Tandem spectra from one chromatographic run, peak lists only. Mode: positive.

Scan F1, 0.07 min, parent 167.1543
84.9598[999] 102.9703[121] 120.9808[47] 125.9866[52] 143.9970[51] 167.1544[227]

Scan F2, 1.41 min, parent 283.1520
70.0654[84] 81.0699[62] 84.0809[52] 89.0598[63] 116.1242[56] 133.0864[55] 134.0966[85] 164.9209[63] 177.1026[98] 181.1875[57] 198.7751[56] 203.1177[73] 249.1237[114] 283.1518[999]

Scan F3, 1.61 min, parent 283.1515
70.0653[75] 84.0810[101] 89.0596[86] 107.0651[65] 133.0863[72] 164.9209[167] 164.9300[155] 203.1182[78] 219.0815[66] 238.0531[117] 239.0580[81] 265.1424[75] 267.8542[66] 283.1516[999]

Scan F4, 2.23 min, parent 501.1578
70.0654[104] 72.0811[73] 84.0809[110] 86.0966[107] 116.0709[90] 129.1023[69] 130.0865[34] 159.0764[36] 175.0857[33] 302.7671[33] 317.0845[104] 398.4059[45] 454.0913[33] 501.1576[999]

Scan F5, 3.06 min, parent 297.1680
85.0649[95] 91.8880[69] 95.0855[101] 99.0440[86] 107.0856[95] 124.0759[83] 125.0963[82] 153.0913[69] 159.1169[72] 195.1026[80] 245.1172[95] 263.1278[140] 279.1584[100] 297.1672[999]

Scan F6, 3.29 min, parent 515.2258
71.0494[251] 81.0698[248] 99.0440[572] 107.0854[242] 124.0760[404] 159.1165[252] 166.0864[336] 180.1022[616] 199.1107[264] 222.8839[239] 334.7119[249] 457.8718[221] 479.2605[222] 515.2258[999]

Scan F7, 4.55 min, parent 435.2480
55.0548[50] 69.0702[47] 81.0700[52] 90.9768[52] 95.0856[50] 97.0650[53] 99.0441[51] 107.0857[43] 121.1015[63] 159.1174[50] 207.0923[97] 235.0979[59] 383.2953[112] 435.2479[999]

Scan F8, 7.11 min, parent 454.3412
69.0702[64] 73.0055[43] 94.8795[54] 95.0856[65] 148.1386[51] 172.0495[138] 184.8893[49] 209.0787[78] 262.2372[49] 272.1076[59] 298.9386[60] 305.2812[123] 351.7732[53] 454.3416[999]

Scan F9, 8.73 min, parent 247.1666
124.0872[999] 125.0907[50] 224.9271[459] 225.9153[110] 237.9080[67]

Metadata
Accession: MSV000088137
